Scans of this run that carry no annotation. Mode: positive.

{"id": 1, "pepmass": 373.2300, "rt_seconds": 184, "peaks": [[105.071, 12], [109.064, 12], [109.100, 17], [123.084, 14], [133.086, 15], [135.119, 18], [137.096, 18], [145.050, 12], [149.056, 12], [149.132, 13], [175.148, 27], [177.109, 29], [178.063, 12], [193.160, 18], [211.167, 100], [212.174, 23], [357.133, 11], [373.228, 11]]}

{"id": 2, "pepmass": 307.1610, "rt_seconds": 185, "peaks": [[107.049, 5], [107.087, 5], [121.041, 5], [143.092, 5], [161.103, 5], [176.155, 6], [225.079, 5], [235.101, 5], [240.110, 5], [243.834, 5], [245.186, 5], [252.168, 5], [264.078, 5], [283.198, 5], [290.106, 5], [291.133, 100], [292.137, 10], [305.131, 14]]}

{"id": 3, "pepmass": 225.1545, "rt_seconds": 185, "peaks": [[99.044, 12], [107.049, 15], [121.102, 24], [123.036, 10], [133.085, 10], [137.098, 30], [138.096, 11], [139.113, 10], [147.119, 14], [149.093, 35], [163.112, 15], [173.144, 10], [181.123, 11], [183.131, 10], [189.124, 11], [207.139, 100], [208.141, 14], [209.154, 25]]}

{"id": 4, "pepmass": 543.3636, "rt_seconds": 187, "peaks": [[141.102, 16], [157.133, 13], [166.084, 18], [185.127, 44], [228.134, 39], [246.145, 100], [247.152, 25], [298.213, 55], [359.228, 68], [412.255, 58], [413.238, 27], [498.330, 17], [498.488, 28], [507.497, 17], [525.336, 24], [526.325, 19], [527.323, 13], [541.240, 16]]}

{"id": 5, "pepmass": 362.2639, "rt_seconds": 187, "peaks": [[97.064, 12], [105.033, 54], [151.105, 12], [161.136, 11], [163.075, 100], [164.079, 35], [171.104, 17], [215.177, 16], [233.192, 12], [247.061, 12], [251.203, 34], [252.203, 18], [263.122, 11], [269.211, 23], [308.221, 36], [309.219, 14], [326.228, 54], [327.230, 17]]}

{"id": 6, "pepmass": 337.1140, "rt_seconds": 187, "peaks": [[107.086, 37], [120.081, 41], [122.063, 44], [127.076, 38], [137.095, 44], [145.086, 40], [156.082, 38], [162.104, 37], [171.073, 41], [192.106, 67], [205.126, 49], [233.121, 40], [237.058, 41], [282.085, 43], [301.096, 38], [301.164, 65], [326.666, 41], [335.187, 100]]}

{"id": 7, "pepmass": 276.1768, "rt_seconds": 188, "peaks": [[95.060, 7], [107.049, 17], [108.053, 5], [110.107, 4], [130.068, 4], [134.097, 4], [138.126, 4], [169.049, 6], [177.046, 5], [177.136, 4], [183.138, 7], [193.058, 5], [232.181, 100], [233.183, 19], [234.185, 4], [257.256, 6], [260.003, 4], [269.162, 4]]}

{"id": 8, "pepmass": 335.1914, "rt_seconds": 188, "peaks": [[97.070, 30], [105.034, 32], [106.043, 34], [117.078, 34], [149.058, 100], [161.060, 33], [176.073, 32], [183.135, 32], [205.095, 32], [223.130, 33], [229.058, 34], [232.047, 32], [250.095, 32], [256.153, 30], [267.039, 30], [320.158, 37], [333.204, 33], [333.661, 33]]}

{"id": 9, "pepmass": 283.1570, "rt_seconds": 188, "peaks": [[104.060, 57], [105.040, 61], [110.068, 55], [143.185, 52], [153.063, 61], [167.040, 52], [185.097, 52], [203.021, 52], [208.210, 55], [209.083, 55], [239.980, 57], [240.140, 57], [244.996, 55], [253.086, 100], [263.222, 57], [267.198, 57], [276.106, 55], [281.156, 59]]}

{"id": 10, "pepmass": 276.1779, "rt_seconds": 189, "peaks": [[107.049, 6], [138.128, 3], [144.052, 3], [150.128, 5], [176.039, 2], [183.000, 3], [193.096, 3], [230.163, 3], [232.180, 100], [232.244, 2], [233.183, 17], [234.178, 4], [239.125, 3], [243.161, 3], [257.244, 4], [258.080, 7], [259.085, 3], [267.095, 5]]}

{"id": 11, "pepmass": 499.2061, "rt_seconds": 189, "peaks": [[144.002, 55], [182.092, 52], [203.044, 52], [242.132, 57], [248.068, 64], [258.086, 59], [265.074, 100], [280.131, 59], [283.153, 100], [291.130, 57], [327.163, 61], [337.108, 93], [338.103, 89], [407.675, 57], [492.696, 61], [496.182, 66], [496.680, 82], [497.179, 73]]}

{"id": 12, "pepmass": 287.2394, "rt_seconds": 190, "peaks": [[109.064, 11], [119.085, 5], [123.051, 7], [133.058, 6], [137.100, 5], [153.074, 6], [184.170, 100], [185.174, 20], [194.065, 6], [207.113, 6], [213.053, 6], [216.175, 6], [222.088, 6], [227.163, 6], [230.104, 6], [245.079, 6], [269.116, 8], [269.152, 7]]}

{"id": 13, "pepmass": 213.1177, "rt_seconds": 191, "peaks": [[94.075, 2], [105.033, 42], [106.039, 4], [109.068, 3], [121.101, 3], [125.987, 2], [128.987, 2], [147.113, 3], [149.060, 100], [149.095, 2], [150.063, 22], [165.125, 2], [167.120, 3], [172.096, 3], [178.124, 3], [193.123, 3], [198.133, 3], [211.084, 5]]}

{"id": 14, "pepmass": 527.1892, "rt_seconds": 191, "peaks": [[110.036, 4], [125.060, 4], [139.040, 5], [140.047, 2], [153.055, 15], [154.060, 5], [155.067, 2], [181.050, 100], [182.053, 8], [183.052, 3], [185.081, 25], [186.083, 3], [199.060, 15], [275.094, 3], [325.091, 15], [327.095, 2], [343.102, 25], [344.106, 4]]}

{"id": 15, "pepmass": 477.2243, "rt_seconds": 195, "peaks": [[151.038, 13], [195.087, 14], [210.065, 10], [219.083, 12], [223.072, 11], [224.077, 10], [232.084, 10], [233.089, 10], [237.090, 13], [261.115, 11], [267.118, 12], [267.157, 17], [279.135, 59], [280.141, 12], [297.148, 100], [298.150, 22], [315.162, 20], [360.128, 11]]}

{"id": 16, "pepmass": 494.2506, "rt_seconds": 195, "peaks": [[123.045, 7], [125.057, 8], [145.051, 9], [151.040, 100], [152.042, 10], [153.054, 10], [154.061, 10], [169.049, 25], [185.081, 28], [229.075, 9], [237.091, 10], [275.088, 11], [279.138, 8], [295.079, 27], [297.150, 25], [298.155, 12], [313.092, 19], [315.156, 9]]}

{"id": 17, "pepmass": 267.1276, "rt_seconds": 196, "peaks": [[93.046, 27], [105.988, 28], [109.051, 27], [143.104, 27], [145.098, 46], [147.118, 36], [157.102, 43], [163.151, 30], [171.114, 28], [196.045, 28], [200.035, 36], [220.084, 31], [224.114, 28], [225.109, 30], [232.038, 28], [232.139, 33], [244.048, 30], [265.143, 100]]}

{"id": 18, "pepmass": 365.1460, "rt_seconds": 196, "peaks": [[102.088, 57], [109.064, 64], [146.104, 55], [148.082, 66], [155.063, 59], [158.061, 55], [183.099, 57], [210.953, 61], [214.151, 55], [243.097, 100], [251.210, 52], [309.231, 91], [320.141, 59], [327.206, 55], [328.210, 55], [350.209, 73], [363.168, 84], [363.259, 77]]}

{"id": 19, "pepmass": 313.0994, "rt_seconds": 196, "peaks": [[105.032, 47], [107.055, 13], [108.090, 10], [121.104, 12], [123.080, 12], [149.058, 100], [154.121, 10], [184.078, 10], [207.064, 12], [209.117, 17], [211.079, 15], [236.102, 10], [268.174, 10], [269.162, 10], [291.102, 13], [293.167, 12], [311.104, 10], [311.174, 11]]}

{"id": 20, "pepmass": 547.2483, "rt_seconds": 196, "peaks": [[145.020, 15], [178.990, 13], [207.098, 20], [223.002, 16], [233.075, 18], [263.125, 15], [267.127, 16], [323.159, 15], [337.105, 100], [338.112, 23], [359.201, 15], [365.155, 14], [409.145, 14], [427.231, 14], [480.323, 14], [539.888, 20], [544.207, 14], [545.359, 15]]}

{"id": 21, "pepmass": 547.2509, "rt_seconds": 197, "peaks": [[142.078, 12], [204.136, 11], [205.086, 11], [248.172, 12], [276.168, 11], [304.119, 11], [323.143, 11], [337.104, 100], [338.108, 20], [344.159, 11], [350.816, 12], [357.195, 12], [365.133, 18], [478.247, 11], [488.749, 11], [509.248, 15], [527.001, 18], [545.186, 17]]}

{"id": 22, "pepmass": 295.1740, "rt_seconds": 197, "peaks": [[113.960, 6], [121.038, 17], [125.060, 7], [127.074, 6], [131.059, 7], [135.077, 7], [141.089, 8], [153.093, 10], [155.103, 7], [176.063, 7], [211.082, 7], [212.058, 8], [215.144, 7], [225.085, 8], [263.064, 6], [277.156, 100], [278.154, 28], [293.176, 14]]}

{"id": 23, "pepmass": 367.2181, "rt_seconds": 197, "peaks": [[180.101, 4], [199.080, 4], [209.122, 4], [221.117, 4], [223.073, 4], [225.169, 4], [243.098, 8], [250.130, 5], [251.126, 20], [265.708, 5], [271.168, 6], [276.076, 4], [293.114, 4], [309.164, 6], [319.194, 4], [333.226, 5], [365.134, 100], [365.194, 15]]}

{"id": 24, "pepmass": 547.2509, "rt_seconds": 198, "peaks": [[121.064, 25], [134.019, 24], [143.115, 26], [147.100, 26], [155.073, 27], [214.087, 23], [262.097, 23], [289.199, 28], [291.170, 23], [294.160, 23], [299.123, 45], [317.088, 24], [335.177, 50], [337.103, 100], [338.109, 63], [365.134, 30], [442.008, 26], [446.156, 24]]}

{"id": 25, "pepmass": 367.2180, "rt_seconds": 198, "peaks": [[118.044, 4], [127.076, 4], [128.058, 4], [202.993, 4], [222.079, 4], [241.078, 4], [243.098, 5], [251.126, 26], [252.128, 9], [265.142, 4], [269.142, 4], [309.166, 10], [323.179, 4], [326.199, 4], [331.188, 6], [348.236, 4], [365.136, 100], [365.193, 6]]}

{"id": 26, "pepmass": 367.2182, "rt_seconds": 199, "peaks": [[139.039, 4], [142.935, 4], [171.104, 4], [180.200, 3], [187.114, 3], [203.092, 3], [243.099, 6], [247.100, 4], [248.118, 4], [251.126, 16], [252.129, 5], [293.131, 4], [309.166, 9], [331.187, 4], [333.251, 5], [349.198, 4], [365.135, 100], [365.195, 9]]}

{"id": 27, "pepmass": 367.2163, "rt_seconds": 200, "peaks": [[147.046, 3], [163.110, 3], [185.123, 3], [205.084, 3], [207.096, 4], [239.132, 3], [246.098, 3], [251.125, 11], [265.145, 4], [267.127, 3], [291.205, 3], [293.130, 7], [306.176, 3], [309.165, 4], [318.669, 4], [323.108, 3], [365.135, 100], [365.190, 12]]}

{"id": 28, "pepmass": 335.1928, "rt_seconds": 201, "peaks": [[97.066, 42], [103.077, 38], [106.034, 37], [107.051, 37], [115.079, 51], [130.066, 40], [143.101, 38], [149.057, 42], [152.059, 40], [176.072, 38], [181.048, 45], [189.978, 38], [219.094, 40], [222.075, 75], [223.100, 43], [249.115, 40], [272.102, 43], [333.166, 100]]}

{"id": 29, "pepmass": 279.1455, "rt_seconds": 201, "peaks": [[106.035, 29], [115.053, 39], [131.047, 26], [145.065, 28], [160.992, 23], [165.070, 27], [175.085, 21], [185.093, 24], [199.075, 31], [211.074, 100], [225.089, 79], [232.172, 70], [233.172, 72], [237.088, 87], [238.092, 37], [249.045, 23], [261.127, 42], [277.137, 30]]}

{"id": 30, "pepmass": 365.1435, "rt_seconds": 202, "peaks": [[115.092, 41], [122.035, 40], [131.047, 43], [145.099, 36], [148.991, 41], [163.113, 36], [165.049, 43], [173.128, 38], [194.120, 36], [222.112, 46], [243.103, 36], [251.124, 100], [265.145, 44], [289.077, 43], [293.134, 56], [347.176, 49], [355.059, 40], [363.179, 60]]}

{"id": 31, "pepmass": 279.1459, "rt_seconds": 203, "peaks": [[93.072, 6], [99.041, 5], [107.046, 6], [117.067, 6], [120.014, 6], [131.048, 6], [134.044, 7], [139.088, 7], [151.085, 6], [155.085, 6], [171.083, 6], [199.088, 6], [201.060, 7], [211.070, 11], [234.063, 5], [245.065, 6], [277.104, 100], [279.142, 15]]}

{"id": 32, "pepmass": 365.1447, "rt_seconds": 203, "peaks": [[111.079, 52], [123.052, 34], [125.098, 34], [157.090, 33], [162.033, 36], [163.080, 34], [166.023, 36], [167.078, 34], [188.111, 34], [197.106, 34], [224.072, 38], [230.128, 32], [264.161, 32], [281.197, 36], [297.087, 37], [363.130, 33], [363.176, 100], [363.221, 52]]}

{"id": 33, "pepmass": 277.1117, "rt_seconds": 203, "peaks": [[105.034, 66], [109.095, 72], [119.080, 90], [121.064, 83], [121.103, 79], [137.061, 83], [158.079, 72], [175.078, 69], [205.035, 86], [223.162, 66], [236.124, 69], [241.171, 76], [255.120, 79], [261.149, 76], [262.139, 76], [267.101, 83], [275.089, 100], [275.214, 69]]}

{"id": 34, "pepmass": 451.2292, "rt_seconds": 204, "peaks": [[111.044, 23], [113.060, 3], [155.070, 21], [173.080, 28], [174.085, 7], [199.096, 4], [217.107, 100], [218.110, 13], [233.077, 5], [235.116, 4], [261.133, 16], [262.136, 4], [323.168, 11], [327.142, 4], [345.152, 9], [389.180, 10], [433.208, 74], [434.209, 17]]}

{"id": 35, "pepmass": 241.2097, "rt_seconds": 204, "peaks": [[111.043, 18], [115.075, 17], [123.116, 47], [129.057, 16], [141.094, 16], [147.084, 17], [163.069, 25], [167.107, 18], [185.145, 21], [201.113, 52], [207.099, 20], [209.152, 18], [221.162, 17], [222.150, 16], [223.093, 20], [223.132, 18], [239.088, 100], [239.131, 26]]}

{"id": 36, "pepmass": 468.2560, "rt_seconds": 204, "peaks": [[111.044, 13], [127.073, 5], [155.070, 26], [173.081, 30], [174.083, 5], [217.107, 100], [218.110, 14], [235.118, 25], [261.132, 20], [323.169, 26], [324.173, 5], [345.152, 16], [389.182, 15], [433.205, 79], [434.207, 31], [435.205, 5], [451.216, 14], [468.251, 5]]}

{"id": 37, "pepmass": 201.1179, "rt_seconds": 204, "peaks": [[101.060, 40], [111.044, 100], [112.049, 7], [129.054, 47], [137.099, 14], [139.077, 6], [141.056, 9], [141.938, 7], [141.962, 6], [142.911, 8], [147.061, 12], [153.091, 7], [155.103, 28], [180.096, 7], [183.101, 13], [184.107, 6], [188.070, 7], [189.097, 6]]}

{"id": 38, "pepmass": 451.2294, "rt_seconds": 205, "peaks": [[101.059, 5], [111.044, 13], [113.059, 4], [155.070, 23], [173.082, 38], [217.107, 100], [218.111, 11], [235.117, 5], [249.142, 5], [261.132, 16], [309.129, 4], [323.170, 12], [327.144, 5], [345.154, 7], [389.179, 17], [390.184, 5], [433.207, 74], [434.207, 15]]}

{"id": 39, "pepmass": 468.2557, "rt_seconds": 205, "peaks": [[111.045, 5], [127.077, 6], [155.069, 14], [173.080, 17], [217.107, 100], [218.111, 13], [235.117, 12], [261.131, 14], [323.171, 14], [324.179, 6], [327.146, 5], [345.153, 13], [346.158, 5], [389.180, 9], [433.206, 54], [434.211, 26], [451.212, 16], [452.220, 4]]}

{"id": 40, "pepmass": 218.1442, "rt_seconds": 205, "peaks": [[101.061, 12], [107.055, 5], [111.044, 26], [125.061, 4], [129.055, 26], [129.143, 4], [155.070, 13], [173.080, 13], [178.998, 5], [181.058, 6], [181.120, 6], [183.102, 7], [196.078, 6], [199.099, 5], [201.112, 100], [202.115, 17], [204.058, 5], [216.093, 6]]}

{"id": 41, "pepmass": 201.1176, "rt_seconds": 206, "peaks": [[87.965, 4], [101.059, 48], [108.049, 4], [111.044, 100], [112.047, 10], [129.054, 79], [130.055, 7], [130.130, 5], [131.052, 6], [137.094, 17], [139.109, 4], [147.070, 5], [155.104, 7], [165.087, 11], [183.099, 18], [185.012, 4], [185.118, 5], [199.147, 5]]}

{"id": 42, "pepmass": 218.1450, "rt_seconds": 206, "peaks": [[101.061, 13], [105.034, 7], [107.090, 8], [110.941, 9], [111.043, 27], [129.054, 27], [135.096, 9], [139.112, 13], [157.050, 8], [160.982, 9], [171.099, 8], [173.078, 14], [179.073, 8], [183.097, 17], [191.098, 8], [201.113, 100], [202.115, 27], [208.084, 8]]}

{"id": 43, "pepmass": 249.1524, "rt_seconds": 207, "peaks": [[109.060, 72], [109.099, 75], [123.087, 75], [125.054, 62], [136.057, 66], [145.099, 100], [155.061, 69], [157.100, 72], [176.079, 69], [187.090, 78], [205.103, 62], [208.167, 69], [210.082, 87], [215.146, 78], [229.085, 78], [230.068, 66], [231.087, 84], [234.096, 78]]}

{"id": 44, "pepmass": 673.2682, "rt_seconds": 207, "peaks": [[105.075, 12], [106.074, 15], [125.060, 19], [137.060, 19], [147.079, 12], [151.039, 100], [169.048, 14], [177.088, 15], [181.050, 35], [212.078, 12], [233.139, 12], [237.142, 14], [263.163, 13], [313.091, 99], [314.095, 13], [327.158, 25], [343.102, 36], [611.709, 12]]}

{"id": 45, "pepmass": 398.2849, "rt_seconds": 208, "peaks": [[103.076, 69], [117.091, 26], [129.092, 61], [130.096, 18], [133.087, 58], [147.102, 100], [173.119, 45], [191.105, 22], [191.129, 53], [217.144, 21], [225.108, 15], [244.113, 17], [300.131, 15], [342.240, 18], [381.247, 53], [382.252, 21], [383.205, 18], [396.165, 20]]}

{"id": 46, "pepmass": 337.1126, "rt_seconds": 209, "peaks": [[154.094, 9], [155.103, 10], [165.107, 10], [173.039, 10], [176.069, 29], [192.089, 12], [201.164, 23], [215.140, 12], [235.141, 12], [239.091, 11], [248.118, 10], [254.156, 14], [263.167, 11], [265.090, 12], [267.039, 10], [290.208, 10], [321.166, 12], [335.182, 100]]}

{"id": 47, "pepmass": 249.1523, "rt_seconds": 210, "peaks": [[112.106, 61], [118.862, 68], [133.097, 68], [139.004, 74], [142.090, 71], [147.983, 61], [155.080, 65], [155.105, 61], [158.975, 74], [175.059, 68], [199.091, 71], [208.141, 100], [210.085, 71], [211.023, 87], [212.180, 68], [230.074, 71]]}

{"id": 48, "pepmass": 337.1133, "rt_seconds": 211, "peaks": [[107.057, 23], [131.052, 26], [141.023, 24], [150.978, 29], [161.063, 28], [211.075, 28], [222.106, 25], [231.176, 24], [235.129, 24], [263.132, 38], [277.105, 26], [291.035, 26], [319.149, 24], [320.180, 27], [321.213, 34], [335.070, 25], [335.142, 100], [335.182, 96]]}

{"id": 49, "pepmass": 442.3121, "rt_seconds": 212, "peaks": [[103.075, 37], [125.092, 10], [129.091, 19], [133.087, 32], [147.101, 100], [173.116, 32], [177.110, 20], [191.128, 28], [221.141, 10], [233.079, 14], [233.152, 18], [234.077, 14], [235.153, 10], [317.112, 13], [323.202, 9], [341.178, 10], [425.275, 24], [439.496, 10]]}

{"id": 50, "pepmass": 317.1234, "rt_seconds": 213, "peaks": [[98.976, 16], [100.974, 10], [105.036, 13], [107.049, 30], [124.992, 11], [133.049, 11], [149.060, 100], [150.064, 12], [163.121, 10], [178.061, 12], [182.999, 15], [201.003, 11], [233.115, 10], [251.088, 16], [297.209, 10], [299.147, 16], [299.182, 15], [300.216, 14]]}

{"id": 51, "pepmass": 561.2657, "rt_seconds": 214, "peaks": [[95.086, 66], [101.126, 61], [122.085, 63], [131.082, 58], [172.877, 58], [209.081, 63], [211.107, 66], [233.075, 95], [271.113, 58], [315.183, 61], [319.721, 61], [325.180, 100], [369.104, 66], [377.877, 71], [451.325, 71], [478.239, 61], [519.619, 63], [543.692, 79]]}

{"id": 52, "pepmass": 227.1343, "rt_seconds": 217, "peaks": [[95.086, 17], [107.049, 8], [107.086, 8], [119.084, 7], [121.101, 19], [125.060, 10], [135.117, 32], [136.119, 10], [145.101, 16], [146.105, 10], [149.061, 13], [150.063, 7], [163.112, 89], [164.115, 13], [181.121, 36], [209.117, 100], [210.120, 9], [225.110, 8]]}

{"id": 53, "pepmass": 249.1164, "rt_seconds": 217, "peaks": [[105.064, 76], [109.066, 72], [120.996, 69], [137.133, 72], [141.068, 93], [156.135, 66], [157.095, 93], [171.103, 100], [179.004, 66], [193.066, 66], [194.065, 72], [200.097, 69], [209.132, 72], [217.106, 69], [217.141, 66], [243.077, 79], [247.127, 86]]}

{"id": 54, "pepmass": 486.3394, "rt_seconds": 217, "peaks": [[80.008, 38], [117.091, 57], [118.083, 39], [129.090, 99], [147.101, 43], [167.122, 46], [173.118, 44], [177.115, 36], [191.130, 100], [193.071, 38], [217.142, 79], [224.075, 36], [235.156, 79], [249.109, 68], [279.184, 57], [405.126, 38], [450.548, 39], [469.301, 67]]}

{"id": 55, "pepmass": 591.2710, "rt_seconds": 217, "peaks": [[99.081, 8], [217.088, 8], [249.113, 8], [249.145, 9], [250.158, 9], [252.093, 8], [253.149, 8], [280.155, 8], [329.209, 8], [331.134, 8], [363.172, 9], [365.135, 100], [366.141, 28], [367.134, 8], [437.069, 8], [453.757, 10], [546.757, 8], [591.270, 14]]}

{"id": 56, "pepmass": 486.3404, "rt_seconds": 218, "peaks": [[103.074, 100], [129.089, 34], [133.068, 28], [141.117, 27], [147.101, 51], [173.118, 58], [178.115, 25], [181.047, 26], [190.088, 27], [191.129, 29], [252.172, 26], [261.110, 32], [265.155, 26], [266.166, 27], [293.053, 26], [469.295, 37], [470.280, 29], [483.211, 34]]}

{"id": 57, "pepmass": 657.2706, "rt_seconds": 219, "peaks": [[107.048, 9], [140.048, 7], [149.060, 12], [177.094, 8], [181.049, 100], [182.051, 17], [199.060, 8], [200.066, 7], [209.140, 7], [235.097, 11], [241.064, 7], [283.081, 6], [315.162, 7], [321.143, 8], [339.159, 8], [340.162, 6], [343.102, 32], [363.166, 7]]}

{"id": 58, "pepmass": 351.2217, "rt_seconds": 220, "peaks": [[111.081, 12], [143.116, 18], [145.101, 12], [164.118, 15], [179.113, 13], [189.097, 13], [209.118, 13], [237.136, 16], [259.170, 15], [265.093, 16], [289.087, 12], [291.177, 14], [303.184, 14], [321.180, 16], [333.216, 15], [342.133, 14], [349.160, 41], [349.195, 100]]}

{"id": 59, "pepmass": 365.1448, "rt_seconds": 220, "peaks": [[127.054, 26], [153.096, 26], [165.136, 28], [175.138, 30], [180.070, 29], [195.099, 100], [227.126, 27], [243.095, 43], [244.107, 27], [265.213, 28], [267.120, 30], [271.159, 29], [277.115, 31], [308.071, 28], [341.174, 30], [348.203, 30], [357.240, 28], [363.179, 35]]}

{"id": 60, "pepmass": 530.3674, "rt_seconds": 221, "peaks": [[103.075, 66], [124.051, 24], [129.090, 38], [133.088, 48], [147.100, 86], [162.124, 34], [173.116, 100], [191.125, 34], [217.078, 45], [217.147, 35], [235.156, 34], [283.124, 22], [293.216, 34], [297.203, 27], [375.191, 22], [459.267, 26], [477.343, 24], [513.322, 33]]}

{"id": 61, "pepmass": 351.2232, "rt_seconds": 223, "peaks": [[105.068, 16], [120.031, 13], [145.097, 13], [165.118, 13], [183.065, 13], [211.132, 21], [220.157, 14], [231.100, 13], [235.168, 14], [236.157, 13], [241.146, 14], [268.125, 13], [271.177, 15], [288.202, 13], [295.136, 13], [296.220, 15], [313.216, 15], [349.197, 100]]}

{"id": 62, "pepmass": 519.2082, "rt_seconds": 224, "peaks": [[105.036, 62], [191.115, 62], [227.151, 62], [235.117, 62], [238.025, 79], [239.008, 62], [267.169, 67], [279.110, 64], [290.042, 64], [317.138, 67], [319.071, 62], [319.225, 85], [324.084, 72], [328.055, 62], [418.127, 100], [455.682, 67], [496.605, 74], [498.493, 97]]}

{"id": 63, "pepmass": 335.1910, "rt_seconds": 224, "peaks": [[123.091, 47], [130.063, 45], [137.058, 75], [149.058, 100], [150.059, 52], [163.042, 57], [163.113, 40], [167.101, 40], [176.066, 88], [203.089, 48], [222.076, 92], [229.110, 42], [237.066, 47], [238.114, 42], [279.210, 58], [327.184, 43], [333.162, 62], [333.204, 92]]}

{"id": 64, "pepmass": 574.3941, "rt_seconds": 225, "peaks": [[103.075, 50], [139.014, 37], [149.095, 36], [155.014, 36], [165.090, 39], [173.113, 61], [228.857, 43], [274.035, 61], [286.088, 39], [293.089, 40], [303.690, 37], [335.089, 53], [365.133, 100], [376.122, 96], [377.122, 66], [438.208, 40], [539.352, 56], [557.356, 39]]}

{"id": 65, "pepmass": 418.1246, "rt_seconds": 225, "peaks": [[155.014, 6], [200.073, 39], [201.078, 5], [202.069, 7], [217.099, 6], [219.044, 3], [221.117, 3], [222.055, 100], [233.075, 3], [237.054, 3], [240.066, 6], [243.131, 3], [244.125, 3], [263.124, 4], [274.044, 3], [328.087, 5], [383.208, 3], [399.199, 5]]}

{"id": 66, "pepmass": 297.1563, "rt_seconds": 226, "peaks": [[123.080, 20], [155.110, 24], [165.070, 32], [189.072, 26], [190.077, 33], [198.063, 19], [199.073, 19], [209.121, 38], [211.076, 32], [219.079, 16], [223.072, 22], [225.086, 18], [233.097, 23], [237.091, 33], [238.090, 21], [279.136, 100], [279.208, 28], [280.134, 21]]}

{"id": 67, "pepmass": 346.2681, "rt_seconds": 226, "peaks": [[125.096, 11], [131.086, 21], [149.093, 13], [164.080, 13], [189.130, 13], [193.156, 23], [211.170, 40], [217.194, 14], [235.206, 12], [275.200, 22], [291.191, 11], [293.212, 71], [294.219, 14], [309.209, 13], [310.237, 16], [311.223, 100], [312.226, 16], [313.227, 11]]}

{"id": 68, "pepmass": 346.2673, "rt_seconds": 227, "peaks": [[105.030, 19], [107.085, 16], [123.081, 22], [149.095, 25], [155.106, 16], [163.073, 21], [169.121, 22], [189.128, 20], [211.168, 44], [227.163, 15], [269.139, 17], [273.182, 15], [275.199, 36], [293.213, 40], [309.203, 17], [310.235, 36], [311.221, 100], [312.220, 28]]}

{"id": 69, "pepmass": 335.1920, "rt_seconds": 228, "peaks": [[119.070, 28], [121.064, 27], [125.063, 28], [141.023, 27], [141.068, 31], [149.058, 77], [150.066, 100], [171.091, 30], [173.092, 28], [176.076, 49], [181.101, 28], [199.130, 30], [239.146, 28], [249.109, 44], [299.126, 28], [333.096, 40], [333.162, 42], [333.199, 57]]}

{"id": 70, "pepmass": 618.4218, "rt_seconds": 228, "peaks": [[79.033, 52], [103.076, 79], [107.086, 46], [117.089, 45], [122.088, 45], [131.091, 70], [137.100, 48], [147.112, 48], [173.115, 55], [183.073, 48], [231.076, 45], [332.217, 68], [337.102, 100], [373.199, 48], [437.265, 66], [459.280, 46], [481.549, 48], [530.330, 52]]}

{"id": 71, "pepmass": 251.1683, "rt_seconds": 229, "peaks": [[99.027, 40], [106.074, 36], [108.084, 40], [109.103, 40], [110.069, 50], [115.056, 41], [133.026, 41], [155.105, 36], [161.993, 38], [191.139, 41], [210.151, 43], [215.109, 47], [217.000, 38], [222.106, 48], [233.972, 43], [235.175, 50], [249.112, 59], [249.145, 100]]}

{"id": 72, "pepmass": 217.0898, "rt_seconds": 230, "peaks": [[99.041, 34], [105.071, 37], [116.065, 45], [125.043, 46], [135.117, 62], [151.073, 37], [153.128, 100], [154.132, 34], [155.016, 52], [155.069, 75], [157.023, 38], [160.994, 46], [163.116, 40], [199.133, 85], [200.134, 37], [201.074, 43], [201.111, 60], [215.053, 38]]}

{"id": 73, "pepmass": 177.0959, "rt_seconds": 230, "peaks": [[92.969, 5], [103.050, 6], [104.869, 7], [105.033, 100], [106.038, 12], [113.043, 6], [120.090, 6], [123.043, 21], [129.022, 15], [134.102, 6], [147.032, 32], [147.118, 5], [156.055, 9], [158.009, 7], [158.040, 7], [161.060, 6], [165.041, 14], [175.149, 21]]}

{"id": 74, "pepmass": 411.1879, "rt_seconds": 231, "peaks": [[105.033, 3], [160.988, 2], [179.001, 2], [197.013, 5], [217.083, 100], [218.087, 15], [219.087, 3], [223.079, 16], [232.084, 4], [287.052, 3], [311.120, 6], [312.122, 4], [351.136, 2]]}

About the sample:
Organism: Homo sapiens
Mass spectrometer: maXis
Material: skin swab
Study: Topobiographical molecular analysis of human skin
